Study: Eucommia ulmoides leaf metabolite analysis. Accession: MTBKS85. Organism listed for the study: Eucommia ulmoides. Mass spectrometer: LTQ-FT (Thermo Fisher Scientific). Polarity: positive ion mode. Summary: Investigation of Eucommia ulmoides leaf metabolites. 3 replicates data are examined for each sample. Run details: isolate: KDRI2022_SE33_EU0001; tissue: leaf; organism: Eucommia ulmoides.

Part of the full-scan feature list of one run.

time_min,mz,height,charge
36.14,877.502,1.2e5,-
36.14,456.281,8.1e4,-
36.19,885.469,1.4e5,1
36.22,871.453,9.4e4,1
36.22,866.497,7.8e4,1
36.28,376.038,2.1e5,1
36.41,235.181,9.6e4,-
36.71,235.181,1.3e5,1
36.99,533.257,8.1e4,1
37.09,810.918,1.1e5,1
37.21,376.038,2.1e5,-
37.21,235.181,1.2e5,1
37.43,376.038,1.8e5,1
37.49,235.181,1.0e5,-
37.73,697.341,1.8e5,1
37.73,692.386,1.3e5,1
37.73,639.338,1.1e5,1
37.77,376.038,2.0e5,1
37.77,729.368,1.3e5,1
37.77,724.413,7.6e4,1
37.96,810.417,1.5e5,1
38.02,235.181,1.2e5,-
38.14,609.281,3.1e5,-
38.29,713.336,3.7e5,1
38.29,708.381,3.2e5,1
38.29,655.333,1.2e5,1
38.29,673.344,8.0e4,1
38.47,235.181,1.0e5,-
38.66,854.440,7.5e4,1
38.70,235.181,9.0e4,1
38.82,724.376,1.5e5,1
38.82,729.332,1.4e5,1
39.05,376.038,1.4e5,-
39.30,482.260,1.0e5,1
39.30,487.215,9.7e4,1
39.34,235.181,9.5e4,-
39.47,667.331,1.7e5,1
39.50,662.375,1.1e5,1
39.73,235.181,1.0e5,-
39.79,610.285,1.1e5,-
